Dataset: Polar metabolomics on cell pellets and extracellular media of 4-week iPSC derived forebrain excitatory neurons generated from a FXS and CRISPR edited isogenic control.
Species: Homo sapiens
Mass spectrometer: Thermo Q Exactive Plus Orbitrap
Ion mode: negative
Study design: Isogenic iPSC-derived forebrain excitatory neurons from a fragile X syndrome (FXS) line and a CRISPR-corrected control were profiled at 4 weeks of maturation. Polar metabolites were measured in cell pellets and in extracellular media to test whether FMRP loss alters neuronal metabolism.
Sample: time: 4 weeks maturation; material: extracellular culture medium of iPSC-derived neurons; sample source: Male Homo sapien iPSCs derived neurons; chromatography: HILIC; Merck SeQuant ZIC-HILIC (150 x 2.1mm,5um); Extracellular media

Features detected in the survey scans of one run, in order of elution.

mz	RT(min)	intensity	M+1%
228.932	12.26	1.6e5	-
156.041	12.26	1.1e5	-
71.012	12.29	1.1e5	-
119.048	12.29	1.1e5	-
85.003	12.29	1.1e5	-
156.942	12.29	1.0e5	-
80.010	12.29	9.9e4	-
136.039	12.31	1.1e5	-
212.075	12.31	9.7e4	-
156.031	12.38	1.1e5	-
112.014	12.38	1.0e5	-
217.109	12.38	9.8e4	-
83.013	12.41	1.1e5	-
133.013	12.43	1.7e5	-
209.009	12.43	1.4e5	-
146.024	12.43	1.3e5	-
191.019	12.48	2.2e5	-
187.081	12.48	1.7e5	-
112.003	12.48	1.6e5	-
123.044	12.48	1.3e5	-
93.019	12.48	1.2e5	-
112.014	12.48	1.2e5	-
163.025	12.48	1.2e5	-
179.093	12.48	1.1e5	-
185.118	12.48	1.1e5	-
156.066	12.48	1.1e5	-
176.093	12.48	9.7e4	-
138.019	12.50	1.2e5	-
203.088	12.53	2.0e5	-
291.055	12.53	1.6e5	-
174.954	12.53	1.3e5	-
170.996	12.53	1.3e5	-
128.071	12.53	1.0e5	-
313.186	12.53	7.7e5	-
185.090	12.55	4.4e5	-
319.064	12.55	4.3e5	-
265.057	12.55	2.9e5	-
243.081	12.55	1.4e5	-
151.117	12.55	1.0e5	-
122.966	12.58	1.2e5	-
154.086	12.58	1.1e5	-
158.126	12.58	1.1e5	-
194.905	12.60	8.9e5	-
115.058	12.60	1.7e5	-
272.884	12.60	1.0e5	-
121.029	12.62	4.8e5	-
117.928	12.62	1.3e5	-
314.190	12.62	1.0e5	-
143.045	12.65	1.2e5	-
195.905	12.67	1.3e5	-
126.055	12.70	3.4e5	-
134.046	12.72	3.4e5	-
176.093	12.72	1.2e5	-
161.035	12.72	1.0e5	-
84.044	12.72	1.0e5	-
117.020	12.74	8.7e5	-
96.008	12.74	8.3e5	-
113.034	12.74	8.2e5	-
114.018	12.74	7.1e5	-
174.078	12.74	6.1e5	-
162.078	12.74	6.0e5	-
98.035	12.74	5.8e5	-
104.024	12.74	5.7e5	-
229.084	12.74	5.3e5	-
232.084	12.74	5.2e5	-
76.987	12.74	4.8e5	-
207.088	12.74	4.4e5	-
220.084	12.74	4.3e5	-
141.030	12.74	4.0e5	-
149.054	12.74	3.8e5	-
246.100	12.74	3.5e5	-
267.100	12.74	3.2e5	-
123.038	12.74	2.9e5	-
164.065	12.74	2.9e5	-
164.057	12.74	2.7e5	-
194.056	12.74	2.6e5	-
139.014	12.74	2.6e5	-
256.084	12.74	2.6e5	-
215.057	12.74	2.6e5	-
229.073	12.74	2.5e5	-
96.044	12.74	2.4e5	-
121.003	12.74	2.2e5	-
165.066	12.74	2.2e5	-
195.052	12.74	2.0e5	-
198.042	12.74	2.0e5	-
216.052	12.74	2.0e5	-
156.041	12.74	1.9e5	-
201.041	12.74	1.9e5	-
273.111	12.74	1.9e5	-
190.081	12.74	1.9e5	-
233.068	12.74	1.9e5	-
96.019	12.74	1.9e5	-
238.073	12.74	1.8e5	-
72.992	12.74	1.8e5	-
256.095	12.74	1.8e5	-
85.039	12.74	1.8e5	-
141.020	12.74	1.8e5	-
129.045	12.74	1.8e5	-
112.003	12.74	1.8e5	-
260.116	12.74	1.7e5	-
171.030	12.74	1.7e5	-
85.003	12.74	1.7e5	-
163.025	12.74	1.7e5	-
244.120	12.74	1.6e5	-
208.062	12.74	1.6e5	-
129.030	12.74	1.6e5	-
99.055	12.74	1.6e5	-
223.083	12.74	1.6e5	-
101.034	12.74	1.6e5	-
214.109	12.74	1.6e5	-
206.057	12.74	1.6e5	-
204.078	12.74	1.6e5	-
139.061	12.74	1.6e5	-
202.062	12.74	1.5e5	-
192.041	12.74	1.5e5	-
211.062	12.74	1.5e5	-
93.027	12.74	1.5e5	-
136.039	12.74	1.5e5	-
189.089	12.74	1.5e5	-
188.065	12.74	1.5e5	-
185.057	12.74	1.5e5	-
161.054	12.74	1.4e5	-
142.061	12.74	1.4e5	-
235.074	12.74	1.4e5	-
262.095	12.74	1.4e5	-
233.104	12.74	1.4e5	-
269.080	12.74	1.4e5	-
289.106	12.74	1.4e5	-
163.069	12.74	1.4e5	-
252.089	12.74	1.4e5	-
169.061	12.74	1.4e5	-
130.050	12.74	1.3e5	-
100.998	12.74	1.3e5	-
108.027	12.74	1.3e5	-
272.116	12.74	1.3e5	-
243.089	12.74	1.3e5	-
154.025	12.74	1.3e5	-
225.078	12.74	1.3e5	-
112.014	12.74	1.2e5	-
242.080	12.74	1.2e5	-
122.043	12.74	1.2e5	-
124.059	12.74	1.2e5	-
132.031	12.74	1.2e5	-
250.095	12.74	1.2e5	-
236.079	12.74	1.2e5	-
248.115	12.74	1.2e5	-
243.064	12.74	1.1e5	-
185.118	12.74	1.1e5	-
175.098	12.74	1.1e5	-
103.029	12.74	1.1e5	-
228.100	12.74	1.0e5	-
275.090	12.74	1.0e5	-
228.932	12.79	1.3e5	-
128.071	12.82	1.1e5	-
122.966	12.84	1.2e5	-
180.957	12.86	1.3e5	-
195.905	12.86	1.0e5	-
117.020	12.89	5.2e5	-
170.996	12.89	1.5e5	-
85.039	12.91	1.0e5	-
156.066	12.91	9.8e4	-
154.946	12.94	5.8e5	-
212.075	12.94	1.4e5	-
341.192	12.96	1.3e5	-
215.009	12.96	1.0e5	-
178.059	13.01	2.9e5	-
253.077	13.01	1.4e5	-
391.181	13.06	1.7e5	-
213.084	13.06	1.5e5	-
195.086	13.08	9.0e5	-
174.954	13.08	1.6e5	-
141.020	13.08	1.2e5	-
151.070	13.08	1.1e5	-
117.055	13.08	1.1e5	-
134.054	13.08	1.1e5	-
140.034	13.08	1.0e5	-
258.082	13.08	9.9e4	-
208.062	13.08	9.8e4	-
369.198	13.10	8.6e5	12
235.079	13.10	3.9e5	-
179.124	13.10	2.0e5	-
156.077	13.10	2.0e5	-
263.125	13.10	1.9e5	-
347.216	13.10	1.2e5	-
122.043	13.10	1.0e5	-
173.957	13.13	2.3e5	-
293.063	13.13	1.9e5	-
301.051	13.13	1.8e5	-
174.101	13.13	1.5e5	-
133.013	13.13	1.2e5	-
83.013	13.15	1.2e5	-
134.046	13.22	3.2e5	-
256.095	13.22	1.6e5	-
204.052	13.22	1.6e5	-
192.088	13.22	1.5e5	-
195.067	13.22	1.4e5	-
146.024	13.22	1.4e5	-
209.068	13.22	1.4e5	-
190.081	13.22	1.3e5	-
213.186	13.22	1.3e5	-
233.104	13.22	1.2e5	-
175.025	13.22	1.1e5	-
165.030	13.22	1.0e5	-
118.004	13.25	3.2e5	-
197.058	13.25	1.9e5	-
216.052	13.25	1.7e5	-
256.084	13.25	1.7e5	-
222.078	13.25	1.6e5	-
170.072	13.25	1.6e5	-
174.030	13.25	1.6e5	-
280.096	13.25	1.5e5	-
107.060	13.25	1.5e5	-
123.066	13.25	1.5e5	-
227.094	13.25	1.3e5	-
278.116	13.25	1.3e5	-
233.068	13.25	1.2e5	-
106.043	13.25	1.2e5	-
250.085	13.25	1.2e5	-
262.095	13.25	1.2e5	-
83.032	13.25	1.2e5	-
93.019	13.25	1.2e5	-
260.116	13.25	1.2e5	-
143.045	13.25	1.1e5	-
148.014	13.25	1.0e5	-
224.058	13.25	1.0e5	-
247.084	13.25	1.0e5	-
117.020	13.27	7.0e5	-
158.054	13.27	1.9e5	-
239.069	13.27	1.6e5	-
176.065	13.27	1.4e5	-
121.003	13.27	1.4e5	-
192.041	13.27	1.3e5	-
134.054	13.27	1.3e5	-
163.069	13.27	1.3e5	-
198.042	13.27	1.3e5	-
129.045	13.27	1.2e5	-
244.120	13.27	1.2e5	-
199.098	13.27	1.2e5	-
270.111	13.27	1.2e5	-
226.110	13.27	1.1e5	-
96.959	13.27	1.1e5	-
122.043	13.27	1.1e5	-
85.039	13.27	1.1e5	-
298.106	13.27	1.1e5	-
189.089	13.27	1.1e5	-
166.025	13.27	1.0e5	-
208.072	13.27	1.0e5	-
103.029	13.27	9.9e4	-
132.031	13.27	9.8e4	-
117.055	13.34	1.1e5	-
101.034	13.34	1.1e5	-
185.118	13.37	1.2e5	-
112.936	13.39	1.8e5	-
145.040	13.39	1.6e5	-
151.070	13.39	1.2e5	-
148.070	13.39	9.8e4	-
220.084	13.42	2.2e5	-
201.041	13.42	1.4e5	-
252.089	13.42	1.4e5	-
175.025	13.42	1.4e5	-
110.071	13.42	1.2e5	-
156.031	13.42	9.8e4	-
174.954	13.49	1.3e5	-
162.041	13.49	1.2e5	-
204.077	13.49	1.2e5	-
195.052	13.49	1.2e5	-
140.034	13.49	1.1e5	-
179.093	13.49	1.0e5	-
161.054	13.49	1.0e5	-
109.003	13.51	2.2e5	-
165.066	13.51	1.3e5	-
134.046	13.54	3.5e5	-
96.019	13.54	1.3e5	-
136.039	13.54	1.0e5	-
85.003	13.54	9.9e4	-
158.081	13.54	9.7e4	-
132.031	13.56	1.3e5	-
106.043	13.56	1.2e5	-
171.030	13.56	1.2e5	-
85.039	13.56	1.1e5	-
243.089	13.56	1.0e5	-
130.050	13.63	1.3e5	-
156.942	13.70	1.3e5	-
74.992	13.73	2.2e5	-
158.126	13.73	1.1e5	-
99.055	13.73	1.1e5	-
148.070	13.73	1.0e5	-
138.019	13.73	1.0e5	-
85.039	13.73	9.9e4	-
141.020	13.75	1.8e5	-
139.014	13.75	1.3e5	-
156.031	13.75	1.2e5	-
211.062	13.75	1.2e5	-
204.077	13.75	1.1e5	-
117.928	13.75	1.1e5	-
165.030	13.75	1.1e5	-
161.035	13.75	9.8e4	-
84.019	13.78	2.0e5	-
207.052	13.78	1.2e5	-
196.072	13.78	1.2e5	-
203.076	13.78	1.1e5	-
169.061	13.78	1.1e5	-
154.025	13.78	1.1e5	-
163.069	13.78	1.1e5	-
156.041	13.78	1.0e5	-
162.041	13.78	1.0e5	-
203.068	13.78	9.8e4	-
153.041	13.78	9.7e4	-
96.976	13.83	1.8e5	-
117.019	13.97	3.3e5	-
99.055	14.02	9.8e4	-
154.086	14.07	1.4e5	-
188.065	14.11	1.2e5	-
185.118	14.11	1.1e5	-
180.957	14.14	2.4e5	-
106.048	14.14	1.7e5	-
106.043	14.14	1.4e5	-
156.041	14.14	1.1e5	-
131.060	14.14	1.1e5	-
110.071	14.14	9.9e4	-
123.044	14.16	1.3e5	-
170.996	14.16	1.0e5	-
185.154	14.21	1.8e5	-
83.013	14.21	1.5e5	-
134.054	14.23	1.2e5	-
143.045	14.23	1.1e5	-
175.025	14.23	1.1e5	-
122.054	14.23	1.1e5	-
161.035	14.23	1.0e5	-
173.065	14.26	1.1e5	-
214.109	14.26	1.0e5	-
92.013	14.28	1.6e5	-
85.003	14.28	1.3e5	-
147.019	14.33	1.5e5	-
236.094	14.33	1.1e5	-
121.029	14.36	5.6e5	-
140.965	14.36	1.6e5	-
99.055	14.36	1.4e5	-
185.118	14.38	1.1e5	-
115.058	14.38	1.1e5	-
140.046	14.40	8.3e5	-
96.008	14.40	7.9e5	-
142.040	14.40	5.9e5	-
137.046	14.40	5.5e5	-
162.078	14.40	5.5e5	-
172.051	14.40	5.3e5	-
98.035	14.40	4.6e5	-
115.014	14.40	4.3e5	-
119.035	14.40	3.8e5	-
144.019	14.40	3.8e5	-
141.030	14.40	3.5e5	-
126.030	14.40	3.4e5	-
84.019	14.40	3.4e5	-
127.014	14.40	3.0e5	-
180.041	14.40	2.7e5	-
194.057	14.40	2.5e5	-
192.088	14.40	1.9e5	-
197.046	14.40	1.9e5	-
204.077	14.40	1.9e5	-
143.045	14.40	1.7e5	-
154.025	14.40	1.5e5	-
154.086	14.40	1.3e5	-
112.014	14.40	1.3e5	-
210.078	14.43	9.1e5	-
176.046	14.43	8.6e5	-
228.089	14.43	8.6e5	-
183.067	14.43	8.3e5	-
203.057	14.43	8.0e5	-
151.050	14.43	8.0e5	-
179.057	14.43	8.0e5	-
193.072	14.43	8.0e5	-
134.071	14.43	7.9e5	-
135.030	14.43	7.9e5	-
196.062	14.43	7.9e5	-
89.013	14.43	7.9e5	-
200.057	14.43	7.8e5	-
185.083	14.43	7.8e5	-
159.030	14.43	7.7e5	-
225.089	14.43	7.5e5	-
113.034	14.43	7.4e5	-
161.082	14.43	7.3e5	-
200.094	14.43	7.2e5	-
174.078	14.43	6.8e5	-
114.018	14.43	6.7e5	-
177.041	14.43	6.6e5	-
96.055	14.43	6.6e5	-
217.073	14.43	6.6e5	-
232.084	14.43	6.5e5	3
160.062	14.43	6.5e5	-
151.062	14.43	6.4e5	-
255.100	14.43	6.4e5	-
149.035	14.43	6.3e5	-
118.004	14.43	6.2e5	-
155.035	14.43	6.1e5	-
127.050	14.43	6.1e5	-
212.094	14.43	6.1e5	-
164.082	14.43	6.0e5	-
112.039	14.43	6.0e5	-
213.078	14.43	5.9e5	-
162.030	14.43	5.9e5	-
